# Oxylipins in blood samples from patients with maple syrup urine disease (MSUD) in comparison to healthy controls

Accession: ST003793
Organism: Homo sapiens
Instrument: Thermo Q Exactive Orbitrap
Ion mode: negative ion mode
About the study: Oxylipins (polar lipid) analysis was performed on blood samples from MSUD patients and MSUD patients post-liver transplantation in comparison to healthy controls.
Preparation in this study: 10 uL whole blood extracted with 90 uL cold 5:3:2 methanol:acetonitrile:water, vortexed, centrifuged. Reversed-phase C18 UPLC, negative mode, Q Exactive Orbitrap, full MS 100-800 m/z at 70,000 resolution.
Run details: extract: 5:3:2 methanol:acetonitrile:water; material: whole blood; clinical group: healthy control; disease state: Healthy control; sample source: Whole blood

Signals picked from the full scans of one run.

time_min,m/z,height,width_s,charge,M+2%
4.49,452.279,6.3e5,3,1,-
4.50,588.331,2.6e6,3,1,7
4.52,524.278,1.3e6,3,-,-
4.52,526.315,6.0e5,3,1,-
4.53,612.331,1.6e6,2,1,8
4.53,564.331,1.9e7,2,1,6
4.53,632.318,1.6e6,2,1,5
4.53,554.302,8.4e5,2,1,29
4.53,556.326,7.0e5,3,1,5
4.55,309.174,2.2e6,3,1,-
4.55,450.263,1.4e6,3,1,-
4.56,297.243,3.5e7,3,1,2
4.56,378.241,2.1e7,3,1,3
4.56,446.229,1.5e6,3,1,4
4.56,365.231,1.2e6,3,1,3
4.57,500.278,9.9e6,3,1,5
4.59,588.331,1.2e7,3,1,7
4.59,295.228,8.6e6,3,1,-
4.59,656.318,8.5e5,3,1,8
4.59,524.278,6.7e6,3,1,6
4.60,112.984,8.9e5,5,-,-
4.61,311.169,2.9e7,5,1,4
4.61,476.278,4.0e6,3,1,2
4.61,544.268,1.2e6,2,1,5
4.61,632.318,2.4e6,4,1,7
4.63,564.330,5.9e7,3,1,6
4.63,504.309,2.2e6,3,1,5
4.63,526.315,2.1e6,3,1,5
4.63,554.302,2.0e6,3,1,29
4.63,353.200,1.1e6,3,1,5
4.64,347.259,6.3e5,3,1,-
4.65,311.201,1.3e6,3,1,3
4.66,500.278,4.5e7,3,1,5
4.66,568.266,2.3e6,3,1,6
4.66,526.294,9.1e5,3,1,4
4.68,397.226,6.0e5,3,1,-
4.68,112.984,1.1e6,2,-,-
4.68,323.259,7.2e5,4,1,-
4.69,544.267,4.5e6,3,1,6
4.69,158.974,2.9e6,90,-,-
4.69,472.364,2.0e6,2,1,5
4.69,283.264,1.2e6,3,1,-
4.71,476.278,2.0e7,3,1,4
4.71,619.289,1.3e6,3,1,8
4.71,438.263,1.3e6,3,1,4
4.72,380.257,1.0e7,3,1,3
4.72,448.245,8.1e5,3,1,-
4.74,526.294,6.1e6,3,1,5
4.75,595.289,8.0e5,3,1,6
4.78,540.331,3.9e7,3,1,5
4.78,608.318,2.2e6,4,1,6
4.78,299.259,1.7e6,3,1,2
4.78,530.302,1.5e6,3,1,29
4.78,480.309,1.4e6,3,1,5
4.80,590.346,2.8e6,3,1,7
4.82,115.919,1.3e6,13,-,-
4.83,450.263,2.5e6,3,1,-
4.83,199.170,2.4e6,3,1,-
4.83,608.357,9.7e5,3,1,8
4.83,112.984,1.2e6,11,-,-
4.85,299.259,1.5e6,3,1,-
4.86,520.266,8.8e5,2,1,-
4.86,325.184,2.4e7,6,1,4
4.86,452.278,1.6e7,3,1,4
4.86,566.346,3.8e6,3,1,6
4.86,502.294,1.6e6,3,1,5
4.89,530.302,2.4e6,4,1,-
4.89,526.294,1.2e6,3,1,5
4.89,481.313,1.1e6,4,1,-
4.89,255.233,7.9e5,4,1,-
4.89,540.330,8.9e7,4,1,6
4.90,293.179,4.0e6,3,1,4
4.90,480.309,3.8e6,4,-,-
4.90,532.298,7.1e5,4,1,7
4.91,572.337,7.4e5,7,-,-
4.92,325.275,7.8e5,3,1,-
4.92,608.318,1.8e6,5,1,6
4.92,638.367,7.5e5,7,1,10
4.92,457.236,6.1e5,3,1,-
4.94,112.984,8.9e5,3,-,-
4.96,478.294,9.8e6,3,1,3
4.96,528.309,2.1e6,3,1,-
4.98,255.233,9.0e5,3,1,-
4.99,452.278,6.7e7,3,1,4
4.99,566.346,2.3e7,3,1,6
4.99,520.265,1.6e6,4,1,-
4.99,100.932,6.3e5,192,-,-
4.99,431.316,6.1e5,2,1,-
4.99,506.324,8.4e5,3,1,-
4.99,550.315,8.4e5,6,1,6
4.99,634.334,7.9e5,4,1,7
4.99,556.317,7.2e5,3,1,30
5.00,522.284,1.3e6,3,1,4
5.02,496.268,4.7e6,3,1,4
5.02,664.420,3.2e6,3,1,8
5.04,571.289,3.9e6,3,1,7
5.05,528.309,1.1e7,3,1,5
5.07,478.294,5.2e7,3,1,4
5.07,546.281,2.0e6,4,1,6
5.09,554.346,1.5e6,4,1,6
